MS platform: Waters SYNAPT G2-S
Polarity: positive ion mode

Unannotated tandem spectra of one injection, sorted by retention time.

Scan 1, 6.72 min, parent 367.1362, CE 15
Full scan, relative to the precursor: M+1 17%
strong (>30%): 124.1537 131.0860 156.0389 160.9921 162.8510 175.0772 176.7885 195.1115 199.0220 203.1038 213.0185 240.2784 272.2677 297.0790 306.1102 308.8638 324.6554 327.7998

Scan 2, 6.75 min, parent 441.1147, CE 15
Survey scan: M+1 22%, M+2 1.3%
strong (>30%): 152.0613 167.0867 265.1785 267.1524 441.1154
medium (5-30%): 133.1029 136.9913 146.0636 159.1185 163.9250 170.0401 187.1106 207.0677 264.1627 267.1896 314.2307 423.1081 423.1918

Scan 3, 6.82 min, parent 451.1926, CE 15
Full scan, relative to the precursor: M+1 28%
strong (>30%): 275.1604 279.1924
medium (5-30%): 124.0084 141.0175 148.0014 169.1056 191.0462 197.1877 207.1699 217.0289 259.7263 261.1580 277.1776 277.1842 279.1519 307.1053 395.1664 451.1918

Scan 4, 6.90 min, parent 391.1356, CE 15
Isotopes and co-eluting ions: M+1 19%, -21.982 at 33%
strong (>30%): 105.0694 120.0911 144.1035 145.0991 145.9665 165.0210 173.1382 174.1338 179.1442 187.0750 195.1408 215.1439 224.1759 303.1243 335.1849 340.3644 345.2079 347.1185

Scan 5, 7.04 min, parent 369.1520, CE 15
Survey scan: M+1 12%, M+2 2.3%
strong (>30%): 124.9541 131.0160 141.0239 150.0657 161.1307 163.1102 199.1490 201.1588 203.0714 208.0877 209.1187 232.0434 235.1088 251.0823 253.1973 269.1356 279.2114 291.1281

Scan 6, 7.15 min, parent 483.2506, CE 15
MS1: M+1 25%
strong (>30%): 103.0421 162.1143 307.1857 309.2063 311.2198 317.2323
medium (5-30%): 105.0716 144.0147 253.0776 290.1714 295.0379 318.1063 358.2002 399.1405 402.0800 421.7957 439.2155 446.0785

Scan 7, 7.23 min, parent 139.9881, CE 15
strong (>30%): 102.0117 113.0405 115.0536

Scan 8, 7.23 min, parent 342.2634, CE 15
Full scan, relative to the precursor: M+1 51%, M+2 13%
strong (>30%): 144.1026 342.2637
medium (5-30%): 116.0591 117.0720 143.0842 145.0998 163.1498 166.9361 181.1019 200.0557 208.0361 231.1911 260.0748 263.1282 284.1973 297.1664 299.1703 302.0806

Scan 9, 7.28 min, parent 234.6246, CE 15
strong (>30%): 119.0851 131.0879 136.0828 150.1897 159.8552 194.0951 195.1414
medium (5-30%): 133.9035 133.9135 135.0111 150.9162 150.9879 165.0631 167.1418 189.1251 205.1374 206.0800 230.9029

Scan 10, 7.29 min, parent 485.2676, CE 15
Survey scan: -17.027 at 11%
strong (>30%): 162.1127 311.1883
medium (5-30%): 107.0845 126.0403 140.0485 173.1324 208.0201 211.1548 217.0299 220.8995 225.9123 293.1710 312.1352 330.1106 353.8701 365.1479 388.0962 443.1370

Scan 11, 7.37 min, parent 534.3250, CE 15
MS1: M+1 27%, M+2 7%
strong (>30%): 122.0688 167.0882 200.0148 211.0621 250.9888 282.0525 285.9672 296.0976 303.2099 359.2131 360.2523 361.2292 361.2388 365.1954 398.4539 413.2452 465.2794 469.0210

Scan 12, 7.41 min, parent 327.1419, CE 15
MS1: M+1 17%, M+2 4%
strong (>30%): 113.0301 113.9964 144.0836 145.0675 153.0666 158.9960 168.0926 176.9724 207.0710 209.8753 210.8722 215.0421 218.2069 225.0817 227.8818 238.1118 247.8376 251.2019

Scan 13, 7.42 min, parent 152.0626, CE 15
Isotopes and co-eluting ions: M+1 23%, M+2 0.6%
strong (>30%): 128.0610 141.0723 152.0651

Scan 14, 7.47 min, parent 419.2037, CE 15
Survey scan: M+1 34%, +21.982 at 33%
strong (>30%): 105.0690 123.1184 133.0979 149.0289 203.1774 228.1911 229.0215 295.7967 303.7235 320.1076 322.2268 324.2737 337.2082 339.1559 361.7288 382.8702 403.2554 419.1993

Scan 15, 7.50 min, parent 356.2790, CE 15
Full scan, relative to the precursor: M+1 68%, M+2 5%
strong (>30%): 114.0027 123.1190 123.8909 140.0601 163.1091 167.0900 168.0898 180.9766 190.9002 195.0255 210.8638 239.0153 241.0299 284.0547 285.1700 295.1187 322.0643 342.0917

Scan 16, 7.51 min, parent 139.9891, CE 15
strong (>30%): 115.0536 127.0572

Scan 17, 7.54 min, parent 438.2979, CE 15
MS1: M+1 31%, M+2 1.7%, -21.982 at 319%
strong (>30%): 161.1306 233.0900 263.1989 280.8390 341.3239 352.9359 386.2307 397.2668 402.0974 423.3234 438.2938
medium (5-30%): 237.2056 241.0924 354.3345 375.2110 396.2024 422.3589 424.3220

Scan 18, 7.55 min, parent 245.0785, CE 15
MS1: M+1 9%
strong (>30%): 101.0418 105.0719 107.0623 114.9496 117.0572 127.0563 131.0885 132.0703 156.0936 193.0703 204.1378

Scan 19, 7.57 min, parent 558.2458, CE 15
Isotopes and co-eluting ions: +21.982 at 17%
strong (>30%): 188.9523 372.3443 392.0919 393.8163 465.8896 468.5233 496.7620
medium (5-30%): 162.1076 167.0367 241.7469 253.0356 274.1081 289.1469 383.2213 417.1605 424.1198 436.1487 437.3000

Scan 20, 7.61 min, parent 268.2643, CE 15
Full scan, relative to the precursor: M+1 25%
strong (>30%): 147.0462 209.1189
medium (5-30%): 121.0274 135.0466 139.0377 144.9281 153.0559 163.1091 165.0247 168.0700 175.9056 181.0811 189.0734 196.1438 199.0806 209.1242 210.1270 256.7448

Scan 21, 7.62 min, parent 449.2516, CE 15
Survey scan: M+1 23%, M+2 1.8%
strong (>30%): 449.2466 449.2564
medium (5-30%): 151.0776 174.8809 217.0912 223.0578 261.0209 263.0953 299.1327 307.1079 337.0222 337.0325 362.1726 368.0456 431.1653 431.2362 432.2448 446.3499

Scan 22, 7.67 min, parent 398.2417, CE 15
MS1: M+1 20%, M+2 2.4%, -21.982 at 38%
strong (>30%): 398.2417

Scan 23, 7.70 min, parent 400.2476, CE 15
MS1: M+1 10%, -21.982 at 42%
strong (>30%): 400.2477
medium (5-30%): 177.0730 318.9046 367.6513
weak (<5%): 130.0499 147.0815 149.0960 155.0844 246.1134 260.1284 272.9708 277.2176 285.1440 292.0164 367.1947 368.0792 382.1484 394.1631

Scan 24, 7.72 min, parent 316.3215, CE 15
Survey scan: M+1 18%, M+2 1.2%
strong (>30%): 114.9582 141.1516 166.0135 167.8590 171.9771 179.9315 226.8306 236.8619 238.9390 243.1374 247.0050 268.0350 280.0853 282.1676 310.2384 314.0891
medium (5-30%): 251.1829 302.0455

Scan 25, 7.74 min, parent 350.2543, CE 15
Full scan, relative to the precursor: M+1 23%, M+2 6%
strong (>30%): 105.0397 112.9913 115.0560 115.1003 129.8280 143.0906 149.0752 157.8901 161.1325 171.1214 211.0042 229.0217 231.1377 260.8551 274.1369 306.1435 307.1003 331.9124

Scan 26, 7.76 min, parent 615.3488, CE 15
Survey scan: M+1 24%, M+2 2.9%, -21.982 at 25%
strong (>30%): 123.0338 255.0599 263.1442 277.1493 282.9049 323.9354 327.2287 347.8199 357.2294 361.8605 400.8229 474.1843 491.7017 494.2843 500.6609 548.2367 557.1683 611.7969

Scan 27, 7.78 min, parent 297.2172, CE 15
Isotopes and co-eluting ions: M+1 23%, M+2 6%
strong (>30%): 123.1186 138.1295 140.1404 140.1454 145.9554 156.1407 241.9452 245.2537 269.2289
medium (5-30%): 100.0773 101.0635 128.8725 139.1346 192.8924 204.0802 218.0177 222.9819 289.1537

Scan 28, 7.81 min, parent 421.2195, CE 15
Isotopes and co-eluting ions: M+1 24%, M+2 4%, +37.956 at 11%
strong (>30%): 131.9093 136.0874 157.9001 172.0566 189.0908 203.0851 204.1022 260.8127 293.2277 294.1772 295.1554 333.1666 363.2478 380.0750

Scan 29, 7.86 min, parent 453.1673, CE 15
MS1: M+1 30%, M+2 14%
strong (>30%): 453.1676
medium (5-30%): 116.9940 137.1298 179.7791 184.0772 211.0990 242.9352 245.2229 281.1503 317.3688 321.9128 347.2117 360.7404 373.3665 379.1754
weak (<5%): 347.8608 371.1569 413.2669

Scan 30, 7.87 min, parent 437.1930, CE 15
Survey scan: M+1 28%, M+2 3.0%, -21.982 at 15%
strong (>30%): 437.1942
weak (<5%): 200.1992 235.7756 265.8987 271.1429 278.1902 303.1212 307.1171 317.1790 349.1664 357.3747 373.1705 381.2485 390.9044 406.6554 411.0437 424.8549 426.7701

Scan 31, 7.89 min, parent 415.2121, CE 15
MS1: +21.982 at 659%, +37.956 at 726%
strong (>30%): 119.0854 124.9001 132.0582 177.1628 180.1055 253.1073 267.1692 274.7016 290.2005 293.8229 297.1064 303.1457 315.2953 329.0838 341.0143 357.0762 373.1069 378.1925

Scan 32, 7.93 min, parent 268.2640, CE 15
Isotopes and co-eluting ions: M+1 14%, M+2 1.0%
strong (>30%): 112.0667 268.2642
medium (5-30%): 216.0751
weak (<5%): 109.1015 112.1097 142.1650 145.0946 148.0738 167.0827 173.0621 174.1391 193.1026 199.1516 203.1322 209.0649 210.1006 214.9697 230.1346

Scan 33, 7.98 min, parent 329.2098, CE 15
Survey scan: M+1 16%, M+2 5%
strong (>30%): 139.0081 148.0002 161.1084 178.8602 189.8666 189.9467 203.1740 204.1036 204.8961 209.8748 218.1021 218.8499 258.8968

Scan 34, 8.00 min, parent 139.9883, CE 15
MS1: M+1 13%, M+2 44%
strong (>30%): 104.0674 107.0181 110.0664 117.8650 130.8875 133.1357 133.8946

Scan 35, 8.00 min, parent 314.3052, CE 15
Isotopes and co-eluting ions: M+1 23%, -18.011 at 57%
strong (>30%): 114.9008 116.0036 124.0394 127.8879 146.0987 149.8851 158.9211 172.8436 185.0865 188.1104 194.9691 235.0618 240.8684 285.0410 296.2939 296.2998 312.1047

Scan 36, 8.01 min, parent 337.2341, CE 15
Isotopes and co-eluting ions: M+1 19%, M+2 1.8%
strong (>30%): 337.2360
medium (5-30%): 127.0415 129.9324 172.9212 186.1728 221.0435 240.1075 248.3127 251.9835 305.0047 314.7382

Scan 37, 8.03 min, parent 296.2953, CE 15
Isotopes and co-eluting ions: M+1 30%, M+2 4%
strong (>30%): 118.9185 126.9726 127.9917 139.1124 139.9919 142.0796 145.1009 159.0808 160.0892 172.9155 184.0799 212.0556 225.1161 229.2290 238.0939 241.1637 269.2196

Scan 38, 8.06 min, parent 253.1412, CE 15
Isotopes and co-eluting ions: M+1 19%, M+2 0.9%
strong (>30%): 115.0562 128.0659 130.0648 138.0392 148.0888 163.0634 171.1178 173.1311 185.1312 194.0231 195.1257 195.8979 209.7945 241.8637
medium (5-30%): 116.9589 147.1189 192.8737

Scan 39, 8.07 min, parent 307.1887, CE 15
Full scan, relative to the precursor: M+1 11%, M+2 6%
strong (>30%): 110.9758 139.8895 158.8903 167.0600 178.8699 191.0355 198.9081 209.8683 210.8734 226.8808 272.2437 307.1876

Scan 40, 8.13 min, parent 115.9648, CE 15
strong (>30%): 100.4913 100.9892 101.3617 102.1225 103.8379 105.1751 105.6744 110.4634 112.1716
medium (5-30%): 100.2078 105.7509 108.6183 111.7243

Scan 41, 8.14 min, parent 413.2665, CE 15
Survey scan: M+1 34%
strong (>30%): 396.2269
medium (5-30%): 329.1701 397.2278
weak (<5%): 132.1065 142.0818 175.1500 193.1016 246.9336 250.0971 264.2512 281.2788 301.1358 307.9913 325.3409 330.1779 356.1587 396.1917 397.6753

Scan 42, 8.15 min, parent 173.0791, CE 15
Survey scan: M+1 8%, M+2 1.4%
strong (>30%): 131.0673 134.0807 158.0700 161.0932

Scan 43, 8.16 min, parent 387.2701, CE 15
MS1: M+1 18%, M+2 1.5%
strong (>30%): 121.0299 125.8717 136.1130 140.9857 149.0217 155.8590 157.0574 173.0592 184.8893 208.0456 248.0855 252.1468 303.1320 315.1393 334.9632 341.1999 373.1284 387.2720

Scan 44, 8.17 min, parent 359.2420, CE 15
strong (>30%): 359.2406
weak (<5%): 135.1178 142.9694 185.1191 237.1988 273.1896 288.9380 310.1405 342.1653 348.3436

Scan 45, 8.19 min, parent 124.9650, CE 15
strong (>30%): 102.3441 109.2418 109.6480 112.8789 114.2650 115.6653 115.8027 115.8161 117.1625 117.6839 118.1523 118.3306 120.1395 120.3796 122.5554 123.3783

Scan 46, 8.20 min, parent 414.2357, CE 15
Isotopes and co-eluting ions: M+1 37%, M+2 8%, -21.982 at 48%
strong (>30%): 151.8497 169.0996 191.0800 218.7846 222.9090 231.1124 262.9471 278.0260 279.1754 294.1997 311.2969 314.0909 323.2751 334.8631 342.6693 396.2289 405.8185 410.6716

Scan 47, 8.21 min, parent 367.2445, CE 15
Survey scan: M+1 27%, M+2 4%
strong (>30%): 135.1162 148.9255 184.8869 198.9149 207.8335 212.1385 217.0882 253.1438 302.0315 308.8085 321.2454 322.3052 330.2083 353.7806

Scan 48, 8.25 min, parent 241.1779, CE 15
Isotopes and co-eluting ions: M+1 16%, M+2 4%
strong (>30%): 108.1217 109.0304 120.1313 122.0992 122.8769 123.0046 123.1356 138.9840 153.9743 158.1662 162.0313 165.0024 176.7822 178.2264 191.1797 205.9810 216.9659 230.9629

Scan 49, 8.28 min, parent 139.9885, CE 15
strong (>30%): 118.9680

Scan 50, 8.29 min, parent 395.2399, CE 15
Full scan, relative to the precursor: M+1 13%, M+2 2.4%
strong (>30%): 157.0658 163.0337 213.0498 256.9831 271.2072 334.1109 337.2177 357.2781 395.2403

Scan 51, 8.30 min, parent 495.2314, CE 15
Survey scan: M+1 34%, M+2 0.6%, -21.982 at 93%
strong (>30%): 148.0248 192.9019 235.0662 264.8872 290.1779 311.2563 324.8643 327.1293 361.8486 376.8625 378.8860 378.8953 380.8272 390.9697 436.2930 437.8105 477.2843

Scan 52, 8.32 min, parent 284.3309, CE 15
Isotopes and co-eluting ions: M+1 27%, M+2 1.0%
strong (>30%): 284.3307
medium (5-30%): 106.9766 124.0953 140.0148 144.1626 181.9050 182.8839 194.0013 210.0809 217.7584 255.1099 261.0879 280.8848 282.2179
weak (<5%): 115.9650 119.9478 134.8288 194.1627

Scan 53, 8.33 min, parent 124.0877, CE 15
strong (>30%): 113.6435

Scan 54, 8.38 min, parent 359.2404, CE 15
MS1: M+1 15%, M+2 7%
strong (>30%): 359.2404
medium (5-30%): 142.0610 147.9498 177.9755 206.2244 217.9590 245.1338 271.7010 298.7737 306.1206 320.1781 321.8658 331.2871 333.0702 344.8018 354.2509 355.1346 356.8901

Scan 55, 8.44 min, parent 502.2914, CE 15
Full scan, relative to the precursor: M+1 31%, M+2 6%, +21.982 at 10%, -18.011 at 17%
strong (>30%): 112.9582 114.0689 156.0441 191.0371 197.0961 225.0274 239.9044 240.9193 242.8806 322.8663 340.7678 354.8083 355.1561 379.1550 391.1066 400.9855 415.1812 459.1824

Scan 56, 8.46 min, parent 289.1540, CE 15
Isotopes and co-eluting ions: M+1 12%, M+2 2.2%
strong (>30%): 115.9615 121.8772 123.9864 128.9950 132.0929 187.1274 188.1440 220.0024 224.8262 226.7970 228.9345 230.7749 232.9760 235.8764 247.0309 264.8486 269.7254 271.8040

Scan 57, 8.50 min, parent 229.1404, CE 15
strong (>30%): 105.0518 132.9043 139.0577 187.1124 188.1049 226.1566

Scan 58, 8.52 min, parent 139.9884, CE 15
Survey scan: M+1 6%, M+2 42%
strong (>30%): 100.9571 102.9555 103.0536 109.9105 111.8735 114.8650 122.0828 125.0361 134.8727 134.9767

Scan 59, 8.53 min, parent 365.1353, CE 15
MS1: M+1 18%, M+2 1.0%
strong (>30%): 159.8089 194.8763 211.9188 238.1274 248.0785 256.8626 258.7959 280.0946 280.1408 295.9359 302.1656 314.1252 326.0802 331.8862 332.1410 346.3950 347.1852 348.0432

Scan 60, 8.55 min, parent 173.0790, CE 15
strong (>30%): 105.0473 115.0572 117.0595 132.8963 144.0782 159.1062
